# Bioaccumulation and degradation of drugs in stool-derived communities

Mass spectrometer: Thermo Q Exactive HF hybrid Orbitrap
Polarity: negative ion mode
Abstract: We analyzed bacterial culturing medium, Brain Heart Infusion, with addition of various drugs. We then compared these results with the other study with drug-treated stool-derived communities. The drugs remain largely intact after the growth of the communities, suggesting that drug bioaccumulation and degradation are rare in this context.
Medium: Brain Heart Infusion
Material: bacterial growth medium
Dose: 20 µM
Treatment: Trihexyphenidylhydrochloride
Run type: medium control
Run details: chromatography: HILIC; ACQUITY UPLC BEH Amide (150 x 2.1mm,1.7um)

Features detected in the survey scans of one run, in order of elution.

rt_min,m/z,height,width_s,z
1.89,437.157,1.6e5,4,-
1.89,366.131,1.4e5,2,-
1.89,326.092,1.4e5,3,-
1.90,124.062,8.7e5,2,-
1.90,519.210,2.3e5,3,-
1.90,161.009,2.1e5,6,-
1.91,336.120,1.0e6,3,1
1.91,588.269,6.0e5,3,1
1.91,389.097,4.9e5,4,1
1.91,426.150,4.7e5,5,1
1.91,209.049,4.1e5,3,-
1.91,551.215,4.1e5,3,1
1.91,375.152,2.7e5,4,-
1.91,584.367,1.5e5,3,-
1.91,566.226,1.5e5,2,-
1.91,350.130,1.4e5,4,-
1.91,427.137,1.1e6,2,1
1.91,271.145,4.5e5,3,-
1.91,518.226,4.0e5,3,-
1.91,348.133,3.4e5,4,-
1.91,339.176,3.0e5,7,-
1.91,313.079,2.1e5,3,-
1.91,214.022,1.6e5,3,-
1.91,455.168,1.5e5,5,-
1.92,265.019,1.2e6,3,-
1.92,152.023,7.0e5,3,-
1.92,303.060,4.4e5,2,-
1.92,285.084,3.4e5,3,-
1.92,296.957,2.6e5,4,-
1.92,265.066,2.1e5,6,-
1.92,131.090,1.4e5,26,-
1.93,201.034,1.5e6,4,1
1.93,389.157,8.9e5,6,1
1.93,157.036,6.2e5,3,-
1.93,353.068,5.4e5,2,-
1.93,175.024,4.6e5,12,-
1.93,441.199,4.4e5,3,-
1.93,566.284,3.9e5,3,-
1.93,132.056,3.8e5,3,-
1.93,505.267,3.0e5,3,-
1.93,108.019,3.0e5,3,-
1.93,552.199,2.1e5,4,-
1.93,351.093,1.8e5,5,-
1.93,135.970,1.7e5,20,-
1.93,216.051,1.4e5,13,-
1.93,328.115,1.3e5,4,-
1.93,349.013,1.3e5,13,-
1.93,477.146,1.3e5,3,-
1.94,429.145,6.3e5,3,-
1.94,172.097,5.7e5,4,-
1.94,425.205,3.5e5,4,-
1.94,466.149,3.4e5,3,-
1.94,363.168,3.1e5,2,-
1.94,404.183,2.6e5,3,-
1.94,385.148,2.2e5,3,-
1.94,331.023,2.0e5,2,-
1.94,477.197,2.0e5,3,-
1.94,204.070,1.9e5,3,-
1.94,248.080,1.7e5,3,-
1.94,370.198,1.7e5,4,-
1.94,498.290,1.5e5,2,-
1.94,232.083,1.4e5,9,-
1.94,228.101,7.2e5,4,-
1.94,327.029,3.3e5,5,-
1.94,113.803,2.5e5,3,-
1.94,167.001,2.3e5,16,-
1.94,113.806,2.1e5,3,-
1.94,194.012,1.8e5,4,-
1.94,267.010,1.7e5,8,-
1.94,180.033,1.7e5,3,-
1.94,82.953,1.5e5,7,-
1.94,632.296,1.4e5,4,-
1.94,305.022,1.4e5,5,-
1.95,152.986,1.2e6,4,-
1.95,263.081,1.2e6,5,1
1.95,361.162,8.6e5,5,1
1.95,472.194,6.2e5,4,1
1.95,325.081,2.6e5,5,-
1.95,572.273,2.4e5,3,-
1.95,521.226,2.2e5,3,-
1.95,303.120,1.9e5,5,-
1.95,416.204,1.9e5,4,-
1.95,311.065,1.8e5,4,-
1.95,402.152,1.7e5,3,-
1.95,263.058,1.5e5,7,-
1.95,249.019,1.3e5,18,-
1.96,200.092,5.5e5,9,1
1.96,629.237,5.4e5,2,1
1.96,293.115,4.8e5,4,1
1.96,124.040,3.1e5,20,-
1.96,390.240,2.3e5,3,-
1.96,252.948,2.2e5,7,-
1.96,350.091,1.6e5,2,-
1.96,430.183,1.5e5,4,-
1.96,281.025,1.5e5,15,-
1.96,555.140,1.5e5,3,-
1.96,458.224,1.4e5,2,-
1.96,473.278,1.4e5,4,-
1.96,262.120,1.4e5,6,-
1.96,426.236,1.3e5,3,-
1.96,373.034,4.0e5,5,-
1.96,429.199,4.0e5,4,1
1.96,295.091,2.5e5,5,-
1.96,494.179,2.1e5,3,-
1.96,173.072,1.8e5,2,-
1.96,228.069,1.7e5,5,-
1.96,226.144,1.4e5,5,-
1.97,202.072,5.3e5,20,-
1.97,154.980,4.1e5,5,-
1.97,323.092,3.5e5,4,-
1.97,602.321,2.7e5,3,-
1.97,245.086,2.1e5,7,-
1.97,237.161,1.5e5,2,-
1.97,181.098,1.5e5,3,-
1.97,149.045,1.4e5,8,-
1.98,201.088,1.2e6,5,1
1.98,570.352,5.5e5,3,1
1.98,386.157,4.0e5,5,-
1.98,290.071,3.7e5,3,-
1.98,311.140,3.4e5,2,-
1.98,283.120,2.8e5,3,-
1.98,182.068,1.3e5,3,-
1.99,255.072,1.2e6,4,1
1.99,225.061,1.1e6,6,-
1.99,477.247,8.1e5,3,1
1.99,188.092,6.8e5,8,-
1.99,313.114,5.8e5,6,-
1.99,439.293,3.0e5,3,-
1.99,198.077,2.5e5,3,-
1.99,378.217,2.5e5,3,-
1.99,315.081,1.8e5,6,-
1.99,142.050,1.8e5,21,-
1.99,296.100,1.7e5,3,-
1.99,128.959,1.5e5,9,-
1.99,163.061,1.3e5,5,-
1.99,61.987,5.3e5,9,-
1.99,113.024,4.3e5,8,-
1.99,285.113,3.7e5,3,-
1.99,325.152,3.6e5,2,-
1.99,71.013,3.3e5,7,-
1.99,113.007,2.6e5,11,-
1.99,522.304,2.5e5,3,-
1.99,131.034,2.5e5,12,-
1.99,363.129,2.3e5,2,-
1.99,143.034,2.3e5,7,-
1.99,250.133,2.1e5,3,-
1.99,405.236,1.8e5,3,-
1.99,169.098,1.7e5,3,-
1.99,62.285,1.7e5,3,-
1.99,287.110,1.7e5,2,-
1.99,722.374,1.7e5,3,-
1.99,62.283,1.6e5,3,-
1.99,98.035,1.6e5,2,-
1.99,271.130,1.5e5,5,-
1.99,349.061,1.5e5,2,-
1.99,312.132,1.4e5,2,-
1.99,596.306,1.3e5,2,-
2.00,158.045,1.3e6,4,1
2.00,338.110,8.5e5,4,1
2.00,231.044,8.3e5,12,-
2.00,184.072,7.9e5,4,1
2.00,368.194,4.7e5,3,1
2.00,174.040,4.3e5,14,-
2.00,414.200,4.0e5,3,1
2.00,242.052,3.8e5,7,-
2.00,456.234,3.6e5,3,1
2.00,219.077,3.3e5,4,-
2.00,114.055,3.1e5,5,-
2.00,493.315,2.3e5,4,-
2.00,275.071,2.2e5,4,-
2.00,404.171,2.1e5,3,-
2.00,271.145,1.7e5,2,-
2.00,381.152,1.7e5,3,-
2.00,431.192,1.7e5,5,-
2.00,123.056,1.7e5,4,-
2.00,291.120,1.6e5,6,-
2.00,472.285,1.5e5,3,-
2.01,367.105,5.4e5,4,-
2.01,275.045,2.9e5,3,-
2.01,185.056,2.5e5,7,-
2.01,590.251,2.1e5,3,-
2.01,366.109,1.7e5,4,-
2.01,393.098,1.6e5,4,-
2.01,241.083,8.7e5,4,1
2.01,298.130,4.5e5,3,-
2.01,213.034,3.3e5,5,-
2.01,530.239,2.3e5,3,1
2.01,411.108,2.2e5,3,-
2.01,258.052,1.5e5,3,-
2.01,557.258,1.4e5,3,-
2.01,399.225,1.3e5,3,-
2.02,306.157,7.7e5,2,-
2.02,471.282,5.7e5,3,-
2.02,625.303,5.1e5,2,1
2.02,157.014,2.7e5,6,-
2.02,198.088,2.4e5,3,-
2.02,352.162,2.2e5,2,-
2.02,388.209,2.1e5,5,-
2.03,279.148,4.0e5,3,-
2.03,343.096,3.3e5,3,-
2.03,458.262,3.0e5,2,1
2.03,299.034,2.8e5,4,-
2.03,402.225,2.0e5,3,-
2.03,311.159,1.6e5,4,-
2.04,357.165,1.5e6,3,1
2.04,214.083,1.3e6,4,-
2.04,60.793,4.4e5,3,-
2.04,244.169,3.8e5,2,-
2.04,60.792,3.8e5,3,-
2.04,211.028,3.6e5,18,-
2.04,397.209,3.1e5,11,-
2.04,306.167,2.4e5,3,-
2.04,195.113,2.3e5,3,-
2.04,690.384,2.3e5,3,1
2.04,406.235,2.0e5,5,-
2.04,450.236,1.7e5,4,-
2.04,199.181,1.7e5,3,-
2.04,489.272,1.7e5,5,-
2.04,78.779,1.6e5,6,-
2.04,340.224,1.5e6,9,1
2.04,316.167,8.4e5,3,-
2.04,372.157,4.0e5,4,1
2.04,582.315,3.9e5,2,1
2.04,399.262,3.4e5,3,-
2.04,289.104,1.6e5,3,-
2.04,78.781,1.6e5,6,-
2.04,281.145,1.4e5,3,-
2.04,538.362,1.4e5,3,-
2.04,443.204,1.4e5,3,-
2.05,283.120,1.5e6,2,1
2.05,887.469,8.9e5,4,1
2.05,376.224,8.3e5,3,1
2.05,346.141,4.6e5,3,1
2.05,329.126,3.8e5,2,-
2.05,354.141,2.6e5,3,-
2.05,248.023,2.3e5,6,-
2.06,192.077,7.7e5,3,1
2.06,235.120,6.2e5,2,-
2.06,247.039,4.5e5,3,-
2.06,496.315,2.4e5,3,1
2.06,257.067,1.4e5,5,-
2.06,272.089,1.3e5,2,-
2.07,230.103,1.5e6,4,1
2.07,266.115,6.1e5,3,1
2.07,390.167,2.6e5,3,-
2.07,344.097,2.5e5,3,-
2.07,212.093,2.4e5,3,-
2.07,187.941,1.9e5,7,-
2.07,413.277,1.7e5,6,-
2.07,226.862,1.2e6,3,-
2.07,144.909,8.0e5,3,-
2.07,216.930,4.3e5,5,-
2.07,306.157,4.0e5,2,-
2.07,352.163,2.7e5,2,-
2.07,225.865,2.2e5,3,-
2.07,246.848,2.1e5,3,-
2.07,143.901,1.7e5,3,-
2.08,267.092,9.6e5,2,1
2.08,634.325,9.4e5,3,1
2.08,231.932,8.3e5,22,-
2.08,80.964,3.0e5,3,-
2.08,523.124,2.7e5,3,-
2.08,268.032,2.2e5,5,-
2.08,313.098,1.4e5,3,-
2.09,467.080,9.0e5,2,1
2.09,165.076,6.0e5,3,-
2.09,322.072,5.0e5,3,1
2.09,412.209,4.8e5,3,1
2.09,240.099,4.0e5,3,-
2.09,575.203,3.0e5,3,1
2.09,421.137,3.0e5,2,1
2.09,439.140,1.9e5,3,-
2.09,125.024,1.8e5,4,-
2.09,358.083,1.6e5,3,-
2.09,173.056,1.2e6,3,1
2.09,373.069,1.2e6,3,1
2.09,113.035,7.4e5,4,-
2.09,295.053,3.6e5,3,-
2.09,143.045,3.6e5,3,-
2.09,211.082,3.2e5,3,-
2.09,537.239,3.2e5,2,-
2.09,391.149,2.7e5,2,1
2.09,332.114,2.0e5,2,-
2.09,434.159,1.6e5,5,-
2.10,519.159,1.2e6,3,1
2.10,316.167,1.1e6,2,1
2.10,442.218,4.0e5,3,1
2.10,763.372,2.1e5,2,1
2.10,364.201,2.0e5,4,-
2.10,215.086,1.9e5,4,-
2.10,487.187,1.8e5,3,-
2.10,191.002,1.8e5,3,-
2.10,588.308,1.5e5,3,-
2.11,509.237,4.7e5,2,1
2.11,527.157,2.9e5,2,-
2.11,685.361,2.4e5,2,-
2.11,375.121,2.0e5,3,-
2.11,225.052,1.6e5,6,-
2.11,441.110,1.3e5,2,-
2.11,275.071,1.3e5,3,-
2.12,234.101,6.4e5,3,-
2.12,493.188,5.0e5,2,1
2.12,145.991,2.5e5,3,-
2.12,498.258,1.8e5,3,-
2.12,539.268,1.6e5,3,-
2.12,501.185,1.5e5,3,-
2.12,125.035,1.5e5,3,-
2.12,488.183,1.5e5,2,-
2.12,188.035,1.4e5,2,-
2.12,405.224,1.4e6,3,1
2.12,441.236,1.0e6,3,1
2.12,245.114,9.9e5,4,1
2.12,61.987,5.6e5,5,-
2.12,671.306,2.9e5,4,1
2.12,281.126,2.4e5,2,-
2.12,404.113,2.2e5,3,-
2.12,264.076,1.9e5,2,-
2.12,454.232,1.8e5,3,-
2.12,303.050,1.7e5,3,-
2.13,261.055,7.7e5,3,1
2.13,358.181,4.6e5,6,-
2.13,246.098,3.3e5,3,-
2.13,348.193,2.5e5,3,-
2.13,392.220,2.4e5,3,-
2.13,385.246,2.1e5,3,-
2.13,443.178,2.1e5,2,-
2.13,324.094,1.6e5,3,-
2.13,468.247,1.6e5,3,-
2.13,440.201,1.5e5,5,-
2.13,692.401,1.3e5,2,-
2.14,314.184,1.4e6,2,1
2.14,322.131,3.6e5,2,1
2.14,203.067,2.9e5,6,-
2.14,100.003,2.6e5,4,-
2.14,412.134,2.5e5,3,-
2.14,302.162,2.0e5,2,-
2.14,429.218,2.0e5,5,1
2.14,361.137,1.7e5,3,-
2.14,587.330,1.4e5,3,-
2.14,139.984,1.0e6,3,-
2.14,342.167,9.9e5,3,1
2.14,295.112,8.2e5,3,1
2.14,526.234,3.6e5,3,-
2.14,362.209,1.4e5,2,-
2.15,233.043,5.1e5,4,-
2.15,219.008,4.9e5,3,-
2.15,264.088,3.5e5,4,1
2.15,195.114,2.1e5,2,-
2.15,102.948,1.5e5,6,-
2.16,378.142,8.8e5,2,1
2.16,233.169,7.0e5,5,1
2.16,424.184,6.3e5,2,1
2.16,333.029,3.1e5,2,-
2.16,309.121,2.9e5,3,-
2.16,233.115,2.5e5,2,-
2.16,367.163,2.5e5,3,-
2.16,536.263,2.4e5,2,-
2.16,317.136,1.8e5,3,-
2.16,678.384,1.6e5,3,-
2.16,280.083,1.5e5,2,-
2.16,415.220,1.4e5,5,-
2.17,437.277,1.1e6,6,1
2.17,68.995,9.4e5,16,-
2.17,344.146,9.1e5,2,1
2.17,296.100,6.1e5,2,-
2.17,233.036,5.0e5,3,-
2.17,235.110,3.5e5,2,-
2.17,153.066,3.4e5,3,-
2.17,477.272,3.0e5,2,1
2.17,439.209,2.4e5,4,-
2.17,183.092,1.7e5,2,-
2.17,222.044,1.3e5,2,-
2.17,360.195,5.4e5,4,1
2.17,428.202,4.0e5,2,-
2.17,603.265,3.0e5,2,-
2.17,552.268,2.6e5,2,-
2.17,579.352,2.4e5,2,-
2.17,522.330,2.4e5,4,-
2.17,383.194,1.9e5,11,-
2.17,535.278,1.8e5,2,-
2.17,470.215,1.7e5,2,-
2.17,443.288,1.4e5,4,-
2.18,343.149,4.1e5,2,-
2.18,219.089,3.5e5,2,-
2.18,431.231,1.7e5,5,-
2.18,280.142,1.4e5,2,-
2.19,133.015,3.2e5,2,-
2.19,197.066,3.0e5,3,-
2.19,205.073,2.6e5,2,-
2.19,233.060,1.4e5,5,-
2.19,151.060,3.9e5,4,-
2.19,397.246,3.0e5,6,-
2.19,219.845,2.8e5,2,-
2.19,197.755,2.7e5,5,-
2.19,257.151,2.7e5,2,-
2.19,195.759,2.5e5,3,-
2.19,401.204,2.4e5,2,-
2.19,151.039,2.0e5,2,-
2.19,180.899,1.9e5,3,-
2.20,376.152,1.2e6,2,-
